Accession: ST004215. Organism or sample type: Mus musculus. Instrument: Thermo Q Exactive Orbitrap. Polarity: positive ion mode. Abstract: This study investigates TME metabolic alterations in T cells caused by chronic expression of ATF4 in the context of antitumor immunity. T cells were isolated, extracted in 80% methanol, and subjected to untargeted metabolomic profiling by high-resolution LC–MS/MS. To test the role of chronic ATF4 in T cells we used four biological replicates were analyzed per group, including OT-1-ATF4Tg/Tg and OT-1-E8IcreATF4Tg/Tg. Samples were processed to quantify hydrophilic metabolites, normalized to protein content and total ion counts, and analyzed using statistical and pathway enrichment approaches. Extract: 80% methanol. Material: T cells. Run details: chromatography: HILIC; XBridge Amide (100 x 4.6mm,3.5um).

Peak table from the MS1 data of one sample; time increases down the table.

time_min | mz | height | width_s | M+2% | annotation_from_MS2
19.30 | 198.209 | 7.7e5 | 10 | - |
19.33 | 74.096 | 1.5e6 | 116 | - |
19.38 | 125.071 | 1.4e6 | 10 | - |
19.41 | 79.990 | 1.2e6 | 14 | - |
19.41 | 74.060 | 1.0e6 | 9 | - |
19.47 | 64.016 | 7.1e5 | 36 | - |
19.56 | 150.058 | 1.0e6 | 71 | - | Methionine, C5H11NO2S [M+H]+
19.56 | 72.081 | 9.0e5 | 130 | - |
19.56 | 89.107 | 6.8e5 | 262 | - | C4H13N2+
19.67 | 122.081 | 1.1e6 | 14 | - |
19.70 | 83.060 | 4.7e6 | 31 | - |
19.70 | 74.060 | 1.0e6 | 15 | - |
19.78 | 125.071 | 1.5e6 | 31 | - |
19.78 | 79.990 | 1.4e6 | 64 | - |
19.78 | 74.060 | 1.0e6 | 10 | - |
19.78 | 90.091 | 7.5e5 | 101 | - |
19.81 | 84.081 | 7.7e5 | 68 | - |
19.84 | 122.081 | 1.0e6 | 17 | - |
19.93 | 83.060 | 5.1e6 | 19 | - |
19.98 | 74.060 | 1.1e6 | 7 | - |
20.07 | 122.081 | 1.0e6 | 74 | - |
20.10 | 74.060 | 1.0e6 | 14 | - |
20.13 | 74.096 | 1.9e6 | 15 | - |
20.13 | 203.223 | 6.7e5 | 9 | - | Spermine, C10H26N4 [M+H]+
20.21 | 83.060 | 4.6e6 | 33 | - |
20.27 | 146.165 | 1.5e7 | 38 | - | spermidine, C7H19N3 [M+H]+
20.30 | 158.165 | 7.0e5 | 261 | - |
20.36 | 147.168 | 1.2e6 | 38 | - |
20.41 | 74.096 | 2.4e6 | 12 | - |
20.41 | 88.076 | 1.3e6 | 122 | - |
20.41 | 90.091 | 1.1e6 | 73 | - |
20.44 | 146.081 | 3.0e6 | 316 | - |
20.44 | 125.071 | 1.5e6 | 66 | - |
20.50 | 60.045 | 1.4e6 | 96 | - |
20.56 | 74.060 | 1.3e6 | 52 | - |
20.59 | 84.081 | 8.8e5 | 68 | - |
20.67 | 60.045 | 1.6e6 | 35 | - |
20.76 | 171.149 | 1.7e6 | 682 | - | C9H19N2O+
20.76 | 123.055 | 1.2e6 | 83 | - | C6H6N2O [M+H]+
21.05 | 167.118 | 1.8e6 | 52 | - |
21.17 | 83.060 | 1.8e6 | 16 | - |
21.17 | 60.045 | 1.6e6 | 12 | - |
21.40 | 74.096 | 2.3e6 | 42 | - |
21.40 | 60.045 | 1.3e6 | 116 | - |
21.40 | 69.045 | 6.0e5 | 51 | - |
21.72 | 123.055 | 8.2e5 | 120 | - | C6H6N2O [M+H]+
21.93 | 88.076 | 9.6e5 | 202 | - |
21.99 | 83.060 | 1.8e6 | 7 | - |
22.05 | 83.060 | 1.9e6 | 12 | - |
22.20 | 74.060 | 1.1e6 | 20 | - |
22.20 | 90.091 | 8.6e5 | 47 | - |
22.20 | 79.990 | 7.5e5 | 71 | - |
22.34 | 83.060 | 2.2e6 | 18 | - |
22.58 | 74.096 | 1.7e6 | 11 | - |
22.64 | 74.060 | 1.1e6 | 77 | - |
23.09 | 74.096 | 2.0e6 | 43 | - |
23.15 | 83.060 | 2.3e6 | 11 | - |
24.17 | 83.060 | 2.7e6 | 13 | - |
24.39 | 74.096 | 1.9e6 | 16 | - |
24.45 | 83.060 | 3.1e6 | 22 | - |
24.54 | 74.060 | 8.9e5 | 108 | - |
24.63 | 81.045 | 1.5e6 | 9 | - |
24.65 | 79.990 | 1.2e6 | 154 | 10 |
24.65 | 122.096 | 1.1e6 | 103 | - | C8H12N+
24.65 | 105.042 | 6.8e5 | 48 | - |
24.71 | 81.045 | 3.2e6 | 11 | - |
24.74 | 83.060 | 1.7e7 | 7 | - |
24.74 | 74.096 | 2.7e6 | 7 | - |
24.74 | 69.045 | 6.8e5 | 77 | - |
24.77 | 95.060 | 2.0e6 | 12 | - |
24.77 | 124.087 | 1.4e6 | 23 | - |
24.89 | 88.112 | 1.3e6 | 28 | - | C5H14N+
24.95 | 393.285 | 1.2e6 | 7 | - |
24.98 | 74.096 | 3.4e6 | 9 | - |
25.00 | 60.045 | 6.7e5 | 12 | - |
25.01 | 181.133 | 2.1e6 | 300 | - | C10H17N2O+
25.01 | 167.118 | 1.9e6 | 50 | - | C9H15N2O+
25.01 | 84.081 | 1.2e6 | 39 | - | C5H10N+
25.01 | 69.045 | 9.4e5 | 26 | - |
25.03 | 83.060 | 3.6e7 | 16 | - |
25.03 | 81.045 | 5.8e6 | 3 | - |
25.03 | 74.096 | 4.3e6 | 5 | - |
25.05 | 88.112 | 1.3e6 | 16 | - | C5H14N+
25.05 | 60.045 | 6.8e5 | 30 | - |
25.07 | 74.096 | 4.8e6 | 4 | - |
25.08 | 81.045 | 6.7e6 | 6 | - |
25.08 | 139.123 | 5.9e5 | 45 | - |
25.12 | 74.096 | 5.0e6 | 5 | - |
25.12 | 95.060 | 4.3e6 | 19 | - | C5H7N2+
25.16 | 84.081 | 1.1e6 | 22 | - | C5H10N+
25.18 | 74.096 | 4.2e6 | 3 | - |
25.18 | 84.064 | 1.6e6 | 3 | - |
25.18 | 90.091 | 1.3e6 | 57 | - |
25.18 | 88.076 | 1.2e6 | 30 | - | C4H10NO+
25.20 | 81.045 | 8.6e6 | 7 | - |
25.22 | 83.060 | 3.6e7 | 7 | - |
25.23 | 393.285 | 1.8e6 | 3 | - |
25.28 | 393.285 | 1.3e6 | 2 | - |
25.29 | 84.064 | 1.8e6 | 8 | - |
25.31 | 125.071 | 6.5e5 | 13 | - | C6H9N2O+
25.32 | 95.060 | 6.9e6 | 15 | - |
25.33 | 84.064 | 2.0e6 | 4 | - |
25.34 | 81.045 | 9.8e6 | 12 | - |
25.37 | 83.060 | 4.2e7 | 5 | - |
25.38 | 81.045 | 9.5e6 | 4 | - |
25.43 | 393.285 | 7.8e5 | 2 | - |
25.44 | 74.060 | 6.7e5 | 8 | - |
25.46 | 83.060 | 4.2e7 | 5 | - |
25.47 | 95.060 | 7.1e6 | 9 | - |
25.49 | 124.087 | 5.4e6 | 15 | - | C6H10N3+
25.49 | 79.990 | 1.1e6 | 15 | - |
25.51 | 84.064 | 1.9e6 | 2 | - |
25.52 | 81.045 | 1.0e7 | 8 | - |
25.53 | 83.060 | 4.1e7 | 7 | - |
25.55 | 74.060 | 6.8e5 | 2 | - |
25.56 | 122.081 | 7.4e5 | 14 | - |
25.56 | 90.091 | 6.8e5 | 10 | - |
25.57 | 95.060 | 6.5e6 | 2 | - |
25.61 | 133.105 | 6.7e5 | 3 | - |
25.62 | 122.081 | 6.3e5 | 4 | - |
25.63 | 124.087 | 5.8e6 | 14 | - | C6H10N3+
25.64 | 95.060 | 7.4e6 | 5 | - |
25.64 | 125.071 | 1.4e6 | 20 | - | C6H9N2O+
25.66 | 83.060 | 4.4e7 | 2 | - |
25.66 | 79.990 | 1.4e6 | 11 | - |
25.73 | 90.091 | 6.0e5 | 3 | - |
25.74 | 95.060 | 8.0e6 | 5 | - |
25.74 | 79.990 | 1.6e6 | 5 | - |
25.76 | 74.060 | 6.5e5 | 6 | - |
25.78 | 81.045 | 1.1e7 | 2 | - |
25.78 | 122.081 | 7.7e5 | 8 | - |
25.79 | 83.060 | 4.6e7 | 7 | - |
25.79 | 124.087 | 5.8e6 | 5 | - | C6H10N3+
25.80 | 95.060 | 7.7e6 | 4 | - |
25.80 | 104.107 | 8.7e5 | 12 | - | C5H14NO+
25.80 | 90.091 | 5.7e5 | 5 | - |
25.84 | 79.990 | 1.6e6 | 4 | - |
25.86 | 81.045 | 1.0e7 | 2 | - |
25.86 | 95.060 | 8.0e6 | 2 | - |
25.88 | 83.060 | 4.6e7 | 2 | - |
25.89 | 81.045 | 1.1e7 | 8 | - |
25.91 | 84.063 | 2.0e6 | 3 | - |
25.91 | 133.105 | 7.8e5 | 5 | - |
25.94 | 81.045 | 1.1e7 | 4 | - |
25.94 | 122.081 | 8.0e5 | 6 | - |
25.95 | 83.060 | 4.7e7 | 4 | - |
25.95 | 133.105 | 9.2e5 | 4 | - |
25.96 | 95.060 | 7.9e6 | 5 | - | C5H7N2+
